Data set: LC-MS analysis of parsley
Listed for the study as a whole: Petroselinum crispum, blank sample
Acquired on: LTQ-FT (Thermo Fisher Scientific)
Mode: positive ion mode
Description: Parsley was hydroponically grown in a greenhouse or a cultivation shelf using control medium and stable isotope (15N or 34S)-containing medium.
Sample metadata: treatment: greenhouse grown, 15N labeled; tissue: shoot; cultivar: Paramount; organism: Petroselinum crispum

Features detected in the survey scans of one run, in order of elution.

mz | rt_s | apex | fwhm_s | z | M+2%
650.0353 | 745 | 7.0e4 | 6 | - | -
526.2200 | 745 | 6.7e4 | 10 | - | -
200.1128 | 745 | 6.2e4 | 15 | - | -
1381.2621 | 745 | 6.0e4 | 14 | - | -
706.2967 | 745 | 4.1e4 | 10 | - | -
850.0318 | 745 | 4.1e4 | 8 | - | -
552.5202 | 745 | 3.9e4 | 8 | - | -
725.2102 | 747 | 7.7e4 | 14 | 1 | -
480.4691 | 747 | 5.9e4 | 18 | - | -
613.9261 | 747 | 5.5e4 | 12 | - | -
360.1494 | 747 | 5.1e4 | 10 | - | -
736.7172 | 747 | 4.3e4 | 15 | - | -
704.2806 | 747 | 4.3e4 | 10 | - | -
552.5364 | 747 | 4.1e4 | 18 | - | -
343.1223 | 747 | 3.6e4 | 12 | - | -
442.0332 | 747 | 3.5e4 | 18 | - | -
409.2909 | 747 | 3.3e4 | 10 | - | -
545.1471 | 747 | 3.1e4 | 10 | - | -
1004.5997 | 747 | 2.4e4 | 15 | - | -
281.0626 | 747 | 2.4e4 | 16 | - | -
887.2623 | 749 | 9.6e4 | 18 | 1 | -
526.2392 | 749 | 7.3e4 | 25 | - | -
669.2441 | 749 | 5.7e4 | 16 | 1 | -
866.3339 | 749 | 4.6e4 | 14 | 1 | -
581.6289 | 749 | 4.6e4 | 10 | - | -
204.0866 | 749 | 2.6e4 | 40 | - | -
356.4893 | 749 | 2.4e4 | 21 | - | -
920.9108 | 749 | 2.3e4 | 24 | - | -
507.1914 | 751 | 1.1e5 | 14 | 1 | -
649.2174 | 753 | 7.6e4 | 14 | 1 | -
650.0675 | 753 | 5.2e4 | 8 | - | -
526.2589 | 753 | 3.7e4 | 14 | - | -
581.6542 | 753 | 3.6e4 | 8 | - | -
864.3173 | 753 | 3.1e4 | 12 | 1 | -
219.0265 | 753 | 2.5e4 | 31 | - | -
1047.3001 | 755 | 1.0e5 | 14 | 1 | -
505.1759 | 755 | 8.0e4 | 14 | - | -
885.2457 | 755 | 5.7e4 | 18 | 1 | -
685.2178 | 755 | 4.2e4 | 20 | 1 | -
650.0845 | 755 | 3.5e4 | 8 | - | -
487.1654 | 755 | 3.4e4 | 12 | - | -
1026.3695 | 755 | 2.9e4 | 14 | 1 | -
702.2645 | 755 | 2.4e4 | 12 | - | -
736.7576 | 755 | 2.3e4 | 8 | - | -
360.1496 | 757 | 4.6e4 | 20 | - | -
353.0840 | 759 | 6.0e4 | 8 | 1 | -
659.2594 | 761 | 7.3e4 | 11 | 1 | -
353.0841 | 763 | 9.9e4 | 10 | 1 | -
315.1283 | 763 | 6.4e4 | 15 | - | -
332.1548 | 763 | 3.9e4 | 13 | - | -
629.2489 | 763 | 3.4e4 | 13 | - | -
463.1781 | 763 | 2.2e4 | 18 | - | -
695.1996 | 764 | 2.4e4 | 17 | - | -
1191.4264 | 768 | 3.1e4 | 12 | 1 | 20
351.0685 | 770 | 7.4e4 | 9 | - | -
323.0736 | 772 | 4.1e4 | 13 | - | -
330.1392 | 772 | 3.5e4 | 11 | - | -
667.2544 | 772 | 3.2e4 | 11 | 1 | -
475.1910 | 772 | 3.1e4 | 7 | - | -
665.1892 | 772 | 2.5e4 | 11 | - | -
447.1963 | 772 | 2.5e4 | 13 | - | -
693.1839 | 774 | 4.9e4 | 9 | - | -
581.6418 | 775 | 4.3e4 | 5 | - | -
783.2155 | 775 | 3.0e4 | 9 | - | -
447.1836 | 775 | 2.9e4 | 11 | - | -
523.1659 | 775 | 2.8e4 | 11 | - | -
847.3165 | 775 | 2.8e4 | 7 | - | -
285.1177 | 775 | 2.3e4 | 11 | - | -
295.1021 | 777 | 2.6e4 | 19 | - | -
609.2230 | 779 | 2.4e4 | 10 | - | -
650.0476 | 781 | 5.7e4 | 7 | - | -
286.0919 | 781 | 4.6e4 | 11 | 1 | -
613.9352 | 781 | 4.6e4 | 11 | - | -
325.1055 | 781 | 4.1e4 | 15 | - | -
690.6705 | 781 | 4.0e4 | 31 | - | -
736.7165 | 781 | 4.0e4 | 13 | - | -
552.5438 | 781 | 3.8e4 | 10 | - | -
1105.0494 | 781 | 3.0e4 | 15 | - | -
409.2945 | 781 | 2.6e4 | 7 | - | -
706.1881 | 781 | 2.6e4 | 21 | - | -
526.2240 | 783 | 6.8e4 | 8 | - | -
383.0773 | 783 | 6.7e4 | 35 | 1 | -
650.0355 | 783 | 6.6e4 | 13 | - | -
1027.3550 | 783 | 6.3e4 | 19 | 1 | 12
613.9247 | 783 | 5.3e4 | 8 | - | -
480.4672 | 783 | 5.1e4 | 9 | - | -
361.1338 | 783 | 4.7e4 | 13 | - | -
523.1867 | 783 | 4.6e4 | 25 | - | -
668.2324 | 783 | 4.4e4 | 17 | - | -
552.5349 | 783 | 4.3e4 | 11 | - | -
1369.4716 | 783 | 3.6e4 | 13 | 1 | -
442.0311 | 783 | 3.4e4 | 9 | - | -
204.0867 | 783 | 3.2e4 | 31 | - | -
1189.4056 | 783 | 2.9e4 | 15 | 1 | -
360.1441 | 783 | 2.8e4 | 13 | - | -
789.3336 | 783 | 2.7e4 | 19 | - | -
409.2893 | 783 | 2.7e4 | 11 | - | -
381.0631 | 783 | 2.4e4 | 9 | - | -
356.4765 | 783 | 2.4e4 | 13 | - | -
334.8724 | 783 | 2.3e4 | 19 | - | -
502.3063 | 783 | 2.2e4 | 6 | - | -
363.0686 | 785 | 1.0e5 | 15 | 1 | -
581.6315 | 785 | 6.8e4 | 25 | - | -
687.1741 | 785 | 5.7e4 | 17 | 1 | -
690.6847 | 785 | 4.2e4 | 23 | - | -
307.1021 | 785 | 4.1e4 | 17 | - | -
666.2451 | 785 | 4.1e4 | 17 | 1 | -
480.4833 | 785 | 4.0e4 | 26 | - | -
1105.0710 | 785 | 3.6e4 | 31 | - | -
736.7276 | 785 | 3.4e4 | 25 | - | -
442.0435 | 785 | 2.8e4 | 31 | - | -
850.0651 | 785 | 2.6e4 | 59 | - | -
811.2707 | 787 | 5.7e4 | 13 | 1 | -
650.0568 | 787 | 5.7e4 | 25 | - | -
361.1470 | 787 | 5.6e4 | 29 | 1 | -
847.2921 | 787 | 5.0e4 | 19 | 1 | -
613.9431 | 787 | 4.9e4 | 18 | - | -
1381.3283 | 787 | 3.7e4 | 52 | - | -
552.5508 | 787 | 3.6e4 | 25 | - | -
417.1731 | 787 | 2.7e4 | 19 | - | -
1198.4121 | 787 | 2.3e4 | 17 | 2 | -
525.1216 | 789 | 8.9e4 | 17 | 1 | -
526.2496 | 789 | 6.1e4 | 21 | - | -
581.6451 | 789 | 5.8e4 | 8 | - | -
613.9564 | 789 | 5.1e4 | 18 | - | -
650.0717 | 789 | 5.0e4 | 10 | - | -
552.5618 | 789 | 4.0e4 | 12 | - | -
480.4888 | 789 | 3.9e4 | 27 | - | -
736.7438 | 789 | 3.8e4 | 25 | - | -
384.1499 | 789 | 3.3e4 | 17 | - | -
829.2819 | 789 | 3.2e4 | 14 | 1 | -
442.0511 | 789 | 2.5e4 | 29 | - | -
409.3078 | 789 | 2.5e4 | 14 | - | -
388.1811 | 791 | 9.8e4 | 21 | 1 | -
504.1922 | 791 | 9.6e4 | 17 | 1 | -
480.4754 | 791 | 3.9e4 | 8 | - | -
307.1024 | 791 | 3.3e4 | 8 | - | -
705.1847 | 793 | 9.1e4 | 25 | - | -
684.2552 | 793 | 8.9e4 | 21 | - | -
867.2371 | 793 | 3.3e4 | 21 | - | -
1026.3717 | 793 | 3.2e4 | 23 | 1 | -
581.6071 | 793 | 2.9e4 | 24 | - | -
1047.3013 | 795 | 3.6e4 | 25 | - | -
183.0861 | 797 | 1.0e5 | 46 | - | -
1386.4978 | 797 | 3.4e4 | 16 | 1 | -
480.4802 | 797 | 2.7e4 | 6 | - | -
593.1920 | 799 | 1.1e5 | 12 | 1 | -
1044.3823 | 799 | 9.8e4 | 20 | 1 | 19
491.1864 | 799 | 6.8e4 | 31 | 1 | -
1065.3107 | 799 | 6.7e4 | 20 | 1 | 19
1407.4257 | 799 | 2.7e4 | 18 | 1 | -
883.2556 | 799 | 2.2e4 | 14 | 2 | -
738.1503 | 801 | 3.4e4 | 19 | - | -
783.2157 | 801 | 3.0e4 | 19 | 1 | -
193.0702 | 805 | 5.3e4 | 8 | - | -
193.0698 | 805 | 4.0e4 | 8 | - | -
242.0863 | 805 | 2.5e4 | 10 | - | -
1206.4341 | 805 | 2.3e4 | 35 | 1 | -
1227.3644 | 805 | 2.2e4 | 18 | 1 | -
864.3181 | 807 | 4.8e4 | 23 | 1 | -
581.6403 | 807 | 3.3e4 | 9 | - | -
690.6963 | 807 | 2.2e4 | 15 | - | -
588.0978 | 808 | 2.8e4 | 17 | 1 | -
234.0968 | 810 | 5.9e4 | 10 | - | -
526.2168 | 812 | 3.8e4 | 13 | - | -
231.0264 | 812 | 3.5e4 | 13 | - | -
210.0971 | 812 | 2.2e4 | 13 | - | -
630.1081 | 814 | 4.9e4 | 17 | 1 | -
581.6111 | 814 | 4.9e4 | 50 | - | -
607.1709 | 814 | 3.4e4 | 15 | - | -
1105.0528 | 814 | 2.2e4 | 11 | - | -
207.0490 | 816 | 2.3e4 | 13 | - | -
526.2050 | 818 | 4.2e4 | 13 | - | -
270.1180 | 818 | 3.3e4 | 19 | - | -
480.4498 | 818 | 3.0e4 | 13 | - | -
725.2335 | 818 | 2.4e4 | 11 | - | -
257.0915 | 818 | 2.2e4 | 11 | - | -
207.0497 | 820 | 5.4e4 | 17 | - | -
552.5175 | 820 | 3.1e4 | 20 | - | -
442.0162 | 820 | 2.4e4 | 9 | - | -
650.0173 | 822 | 4.6e4 | 18 | - | -
613.9063 | 822 | 4.0e4 | 18 | - | -
225.0604 | 822 | 3.6e4 | 15 | - | -
382.0824 | 822 | 3.6e4 | 14 | - | -
690.6409 | 822 | 3.3e4 | 16 | - | -
736.6828 | 822 | 3.3e4 | 16 | - | -
359.0770 | 822 | 2.3e4 | 13 | - | -
183.0862 | 824 | 8.1e4 | 26 | - | -
613.9331 | 824 | 4.1e4 | 40 | - | -
736.7174 | 824 | 3.3e4 | 22 | - | -
207.0499 | 826 | 6.7e4 | 15 | - | -
487.0691 | 826 | 5.1e4 | 11 | - | -
1105.0247 | 826 | 3.2e4 | 22 | - | -
581.5977 | 829 | 5.4e4 | 24 | - | -
581.1505 | 829 | 3.5e4 | 9 | - | -
249.0348 | 829 | 2.9e4 | 9 | - | -
337.0890 | 831 | 5.9e4 | 9 | - | -
526.2151 | 831 | 5.7e4 | 11 | - | -
650.0282 | 831 | 5.1e4 | 13 | - | -
613.9163 | 831 | 4.6e4 | 16 | - | -
